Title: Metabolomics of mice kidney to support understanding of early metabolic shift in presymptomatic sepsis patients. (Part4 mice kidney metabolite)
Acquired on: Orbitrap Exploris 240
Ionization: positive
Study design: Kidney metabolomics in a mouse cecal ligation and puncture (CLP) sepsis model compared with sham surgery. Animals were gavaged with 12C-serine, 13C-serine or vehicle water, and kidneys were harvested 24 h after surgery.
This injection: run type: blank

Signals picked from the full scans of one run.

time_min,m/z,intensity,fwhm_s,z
11.56,397.272,7.2e4,17,-
11.56,246.178,6.5e4,17,-
11.56,431.777,5.4e4,5,-
11.56,760.586,5.2e4,5,-
11.58,434.852,9.1e4,61,-
11.58,109.065,8.8e4,47,-
11.58,600.698,6.8e4,7,-
11.58,528.768,6.1e4,5,-
11.59,295.226,7.1e4,13,-
11.59,489.315,6.7e4,10,-
11.59,154.123,6.1e4,5,-
11.60,518.813,8.4e4,37,-
11.60,237.185,7.5e4,12,-
11.60,209.190,7.5e4,21,-
11.60,243.195,7.4e4,6,-
11.60,230.890,7.1e4,5,-
11.60,336.326,6.5e4,11,-
11.60,213.160,6.4e4,17,-
11.60,184.133,5.9e4,4,-
11.61,587.868,9.2e4,7,-
11.61,287.149,7.1e4,5,-
11.61,139.075,7.1e4,28,-
11.61,300.290,7.1e4,21,-
11.61,253.143,6.6e4,22,-
11.62,299.014,8.3e4,10,-
11.63,206.089,9.2e4,74,-
11.63,426.324,9.0e4,7,-
11.63,327.078,8.6e4,61,-
11.63,172.170,6.9e4,8,-
11.63,359.243,6.0e4,12,-
11.63,144.102,5.5e4,8,-
11.64,255.232,4.7e5,7,1
11.64,678.338,4.7e5,113,-
11.64,371.363,2.4e5,7,1
11.64,272.258,1.9e5,6,-
11.64,377.326,1.4e5,9,-
11.64,277.214,1.3e5,7,-
11.64,137.096,9.1e4,57,-
11.64,144.983,6.3e4,15,-
11.64,496.421,6.1e4,11,-
11.64,343.296,5.9e4,7,-
11.65,237.221,1.6e5,6,-
11.65,339.251,7.8e4,4,-
11.65,220.935,7.5e4,6,-
11.65,704.579,7.2e4,13,-
11.65,579.362,7.2e4,11,-
11.65,347.125,6.2e4,12,-
11.65,215.126,6.1e4,11,-
11.65,684.203,5.4e4,4,-
11.66,129.091,7.0e4,9,-
11.67,315.253,4.6e5,6,1
11.67,699.268,3.2e5,102,-
11.67,337.235,8.9e4,4,-
11.67,97.101,8.0e4,9,-
11.67,793.593,7.2e4,4,-
11.67,269.211,7.2e4,15,-
11.67,291.195,5.8e4,9,-
11.67,467.301,5.4e4,6,-
11.69,394.353,2.7e5,12,-
11.69,746.563,2.2e5,7,1
11.69,415.211,8.2e4,7,-
11.69,631.393,7.9e4,14,-
11.69,184.133,7.4e4,5,-
11.69,267.268,6.7e4,5,-
11.69,207.174,6.6e4,12,-
11.69,260.194,6.4e4,5,-
11.70,595.372,8.6e4,23,-
11.70,543.842,7.3e4,9,-
11.70,193.970,7.0e4,7,-
11.71,385.136,1.0e5,12,-
11.71,213.160,9.2e4,28,-
11.71,279.232,7.7e4,19,-
11.71,187.133,7.6e4,9,-
11.71,350.947,7.2e4,34,-
11.71,196.126,6.9e4,5,-
11.71,428.381,6.6e4,10,-
11.71,422.311,6.2e4,8,-
11.72,535.335,1.2e5,26,-
11.72,89.071,8.0e4,16,-
11.72,326.147,5.7e4,6,-
11.73,702.537,3.4e5,8,-
11.73,402.358,9.3e4,21,-
11.73,469.329,8.8e4,48,-
11.73,521.829,8.7e4,39,-
11.73,804.489,6.9e4,3,-
11.73,440.869,6.8e4,18,-
11.74,388.342,1.0e5,10,-
11.74,197.154,7.6e4,37,-
11.75,554.176,4.1e5,5,1
11.75,371.101,2.4e5,5,-
11.75,491.309,9.0e4,4,-
11.75,551.345,7.6e4,13,-
11.76,393.298,2.9e5,11,-
11.76,427.378,2.4e5,38,-
11.76,340.358,2.0e5,26,-
11.76,449.360,1.3e5,27,-
11.76,129.055,1.2e5,61,-
11.76,270.316,1.2e5,6,-
11.76,156.102,6.5e4,6,-
11.77,471.796,1.3e5,9,-
11.77,84.044,8.6e4,81,-
11.77,241.180,7.9e4,5,-
11.77,670.233,7.4e4,5,-
11.77,113.096,7.3e4,7,-
11.77,143.070,7.1e4,41,-
11.78,179.107,1.0e5,246,-
11.78,337.272,9.2e4,47,-
11.78,679.341,8.9e4,50,-
11.78,444.405,8.7e4,20,-
11.78,579.362,8.2e4,11,-
11.78,315.134,7.8e4,16,-
11.78,760.464,7.0e4,13,-
11.78,362.340,5.3e4,5,-
11.79,609.380,1.2e5,61,-
11.79,311.164,9.7e4,5,-
11.79,573.358,7.2e4,9,-
11.81,565.855,9.1e4,11,-
11.81,249.206,8.2e4,34,-
11.81,153.127,7.6e4,12,-
11.81,183.174,7.5e4,9,-
11.81,431.778,7.2e4,9,-
11.82,369.384,2.0e5,8,-
11.83,271.206,1.1e5,13,-
11.83,98.079,8.3e4,80,-
11.84,477.301,9.8e4,30,-
11.84,193.122,7.3e4,63,-
11.84,587.868,5.1e4,5,-
11.85,125.032,8.2e4,8,-
11.85,189.112,8.1e4,77,-
11.85,215.126,6.5e4,4,-
11.86,730.532,1.0e5,8,-
11.86,199.133,7.9e4,6,-
11.86,470.812,7.9e4,9,-
11.86,528.768,7.0e4,6,-
11.86,213.185,6.5e4,10,-
11.86,313.178,5.7e4,5,-
11.87,600.698,7.9e4,88,-
11.87,70.073,7.2e4,36,-
11.87,684.203,6.5e4,5,-
11.88,93.070,6.0e4,9,-
11.89,793.593,6.1e4,5,-
11.89,521.829,6.1e4,6,-
11.89,73.969,5.3e4,7,-
11.90,377.229,2.7e5,5,-
11.90,258.215,7.5e4,19,-
11.90,195.101,6.7e4,6,-
11.90,174.962,5.9e4,11,-
11.90,185.154,5.7e4,15,-
11.92,686.505,1.6e5,9,1
11.92,237.221,8.1e4,11,-
11.92,297.242,7.3e4,27,-
11.92,282.204,7.0e4,5,-
11.93,270.279,1.4e5,6,-
11.93,348.275,1.1e5,5,-
11.93,332.860,9.3e4,194,-
11.93,197.154,6.8e4,4,-
11.93,365.303,6.0e4,3,-
11.94,469.295,8.0e4,7,-
11.94,253.180,7.8e4,47,-
11.94,99.080,7.8e4,10,-
11.95,804.488,1.3e5,7,-
11.95,347.125,7.2e4,8,-
11.95,220.935,7.1e4,12,-
11.95,537.463,6.1e4,12,-
11.96,642.479,2.6e5,8,1
11.96,154.123,6.7e4,6,-
11.96,88.022,6.3e4,7,-
11.96,127.112,6.3e4,8,-
11.96,632.277,6.2e4,10,-
11.96,143.107,5.7e4,8,-
11.96,609.882,5.6e4,3,-
11.96,144.102,5.6e4,8,-
11.97,470.812,4.6e5,3,-
11.97,471.796,4.6e5,3,-
11.97,483.816,3.1e5,3,-
11.97,489.806,2.2e5,3,-
11.97,507.794,2.1e5,8,-
11.97,521.773,2.1e5,7,-
11.97,453.786,1.9e5,3,-
11.97,481.817,1.2e5,83,-
11.97,152.969,6.4e4,5,-
11.97,67.054,6.3e4,10,-
11.98,300.290,3.7e5,6,-
11.98,322.272,8.0e4,5,-
11.98,88.039,6.6e4,6,-
11.98,225.185,5.9e4,12,-
11.98,319.284,5.9e4,7,-
11.99,388.394,2.6e5,7,-
11.99,716.437,6.1e4,9,-
12.00,598.453,3.0e5,9,-
12.00,533.280,1.9e5,5,-
12.00,377.326,1.3e5,9,-
12.00,420.319,9.3e4,48,-
12.00,491.309,9.1e4,43,-
12.00,331.889,9.0e4,21,-
12.00,565.855,7.6e4,5,-
12.00,243.195,7.2e4,20,-
12.00,85.101,5.9e4,7,-
12.01,127.075,8.3e4,20,-
12.01,313.178,7.0e4,5,-
12.01,350.947,6.4e4,3,-
12.02,279.232,7.2e4,13,-
12.02,730.532,6.5e4,3,-
12.02,183.174,6.1e4,12,-
12.04,336.326,7.5e4,7,-
12.04,653.408,6.5e4,7,-
12.04,366.373,5.1e4,9,-
12.05,599.456,1.3e5,7,-
12.05,253.142,7.1e4,42,-
12.05,564.359,6.6e4,8,-
12.05,237.185,5.8e4,7,-
12.06,299.014,8.0e4,22,-
12.06,291.195,7.6e4,22,-
12.06,489.314,7.4e4,6,-
12.07,111.080,8.1e4,37,-
12.07,601.374,7.1e4,9,-
12.07,337.932,6.6e4,7,-
12.08,554.429,2.9e5,9,1
12.08,538.539,7.0e4,11,-
12.08,109.065,7.0e4,32,-
12.09,587.868,7.2e4,5,-
12.09,446.802,6.5e4,7,-
12.09,511.328,5.9e4,5,-
12.10,746.562,1.1e5,6,-
12.10,193.159,5.6e4,3,-
12.10,150.112,5.3e4,6,-
12.11,184.133,6.4e4,10,-
12.11,211.095,6.3e4,9,-
12.12,388.342,1.5e5,7,-
12.12,760.463,6.9e4,11,-
12.12,139.075,6.1e4,6,-
12.12,230.183,5.9e4,6,-
12.12,256.300,5.9e4,8,-
12.13,617.385,7.0e4,5,-
12.13,127.112,6.4e4,25,-
12.13,199.133,6.4e4,7,-
12.13,213.185,6.0e4,7,-
12.14,510.400,3.1e5,9,1
12.14,702.537,1.4e5,7,-
12.14,209.190,9.2e4,51,-
12.14,139.112,8.2e4,74,-
12.14,125.107,6.6e4,6,-
12.14,282.204,6.6e4,7,-
12.14,125.032,6.4e4,16,-
12.14,144.102,6.1e4,26,-
12.16,246.178,6.6e4,3,-
12.16,99.080,6.3e4,5,-
12.16,245.051,5.3e4,9,-
12.17,543.842,8.4e4,15,-
12.17,502.840,6.6e4,12,-
12.17,380.337,6.0e4,10,-
12.17,88.039,5.6e4,5,-
12.17,431.778,5.5e4,7,-
12.18,658.511,1.8e5,7,-
12.18,269.211,7.9e4,14,-
12.18,213.160,7.2e4,5,-
12.18,88.087,7.2e4,5,-
12.18,415.211,7.0e4,7,-
12.18,472.780,6.6e4,7,-
12.19,579.362,6.6e4,11,-
12.19,196.126,5.3e4,7,-
12.20,730.532,9.9e4,6,-
12.20,223.169,8.6e4,256,-
12.20,517.779,7.4e4,14,-
12.20,103.050,7.3e4,20,-
12.20,229.143,7.0e4,13,-
12.20,207.159,7.0e4,5,-
12.20,267.268,6.9e4,23,-
12.20,143.070,6.8e4,19,-
12.21,466.374,2.2e5,9,-
12.21,344.316,1.6e5,5,-
12.21,513.416,7.7e4,27,-
12.21,518.813,7.6e4,42,-
12.21,187.133,7.4e4,16,-
12.21,684.204,6.6e4,3,-
12.21,144.983,6.1e4,16,-
12.22,279.232,7.9e4,16,-
12.22,337.932,6.0e4,5,-
12.22,230.890,5.9e4,19,-
12.22,215.070,5.0e4,3,-
12.23,503.887,2.3e5,20,2
12.23,614.484,2.2e5,7,1
12.23,267.230,9.8e4,17,-
12.23,89.071,7.3e4,67,-
12.23,183.174,6.5e4,7,-
12.23,347.126,6.3e4,5,-
12.24,297.279,1.8e5,9,-
12.24,474.416,1.1e5,27,-
12.24,551.346,7.2e4,5,-
12.24,143.107,7.0e4,10,-
12.24,489.315,6.6e4,10,-
12.24,133.960,6.3e4,13,-
12.24,244.227,6.1e4,8,-
12.24,177.956,5.4e4,7,-
12.25,337.272,1.1e5,18,-
12.25,331.889,7.8e4,9,-
12.25,472.781,6.5e4,4,-
12.25,193.159,5.5e4,9,-
12.27,570.458,2.6e5,7,1
12.27,323.916,8.2e4,32,-
12.27,99.080,7.3e4,14,-
12.27,139.075,6.9e4,47,-
12.27,446.802,6.8e4,14,-
12.27,653.407,5.8e4,6,-
12.28,103.075,7.8e4,5,-
12.28,154.123,6.3e4,6,-
12.29,679.342,6.0e4,5,-
12.30,287.149,8.3e4,47,-
12.30,495.224,7.7e4,80,-
12.30,88.039,5.2e4,3,-
12.31,526.432,2.9e5,7,1
12.31,642.479,1.9e5,7,1
12.32,309.240,1.1e5,15,-
12.32,495.345,7.5e4,18,-
12.32,557.348,7.2e4,14,-
12.32,359.243,7.1e4,24,-
12.33,163.075,8.7e4,30,-
12.33,595.371,8.1e4,5,-
12.33,313.178,7.0e4,20,-
12.33,347.125,6.8e4,7,-
12.33,532.711,6.2e4,13,-
12.33,245.051,6.0e4,3,-
12.34,479.371,3.5e5,34,-
12.34,422.348,1.1e5,16,-
12.34,614.572,7.2e4,11,-
12.34,190.988,5.7e4,8,-
12.35,144.066,8.6e4,69,-
12.35,291.195,7.8e4,17,-
12.35,315.134,7.3e4,24,-
12.37,598.453,2.4e5,8,1
12.37,579.362,9.9e4,20,-
12.37,243.195,7.5e4,23,-
12.38,482.405,3.2e5,7,1
12.38,152.969,6.2e4,6,-
12.39,439.379,2.4e5,22,1
12.39,246.862,8.3e4,106,-
12.39,601.375,7.9e4,17,-
12.39,253.946,7.5e4,9,-
12.39,483.816,6.3e4,5,-
12.39,187.096,6.2e4,4,-
12.40,306.300,7.7e4,9,-
12.40,172.169,6.9e4,5,-
12.41,438.379,3.2e5,8,-
12.41,385.379,1.7e5,7,-
12.41,369.240,8.2e4,4,-
12.41,440.869,8.1e4,16,-
12.41,472.780,7.4e4,5,-
12.41,315.253,6.7e4,24,-
12.42,289.274,3.1e5,11,-
12.42,394.353,2.1e5,8,-
12.42,134.959,8.9e4,277,-
12.42,469.296,7.3e4,7,-
12.42,199.133,6.4e4,8,-
12.42,481.890,6.3e4,5,-
12.42,168.102,5.9e4,4,-
12.42,380.301,5.9e4,12,-
12.43,377.326,1.0e5,7,-
12.43,244.191,9.9e4,86,-
12.43,556.442,6.7e4,5,-
12.43,213.185,6.5e4,11,-
12.43,760.464,5.9e4,15,-
12.43,89.964,5.5e4,7,-
12.44,554.429,2.3e5,7,-
12.44,427.303,1.9e5,7,-
12.44,237.185,7.4e4,47,-
12.44,211.094,6.0e4,10,-
12.44,337.932,5.1e4,9,-
12.45,305.247,1.1e5,3,-
12.45,480.374,1.0e5,33,-
12.45,181.987,9.3e4,6,-
12.45,70.073,7.7e4,36,-
12.45,103.075,6.6e4,7,-
12.45,431.778,6.5e4,3,-
12.45,184.133,5.7e4,17,-
12.46,333.300,2.4e5,9,-
12.46,350.327,1.6e5,9,-
12.46,415.211,7.7e4,9,-
12.46,564.359,7.2e4,18,-
12.47,348.275,2.7e5,6,-
12.47,555.430,8.2e4,6,-
12.49,538.539,7.3e4,16,-
12.49,153.127,6.9e4,3,-
12.49,136.990,6.4e4,14,-
12.50,420.319,7.6e4,24,-
12.50,154.123,6.6e4,13,-
12.50,187.133,6.5e4,9,-
12.50,168.102,5.9e4,7,-
12.50,225.185,5.8e4,9,-
12.50,93.070,5.3e4,4,-
12.51,510.400,2.2e5,8,-
12.51,446.802,7.3e4,5,-
12.51,565.855,7.3e4,28,-
12.51,359.243,6.7e4,11,-
12.51,144.102,5.9e4,5,-
12.51,496.421,5.5e4,10,-
12.52,397.272,6.2e4,7,-
12.53,297.083,7.8e4,3,-
12.53,331.889,7.3e4,15,-
12.53,88.039,5.2e4,3,-
12.54,761.588,1.4e5,5,-
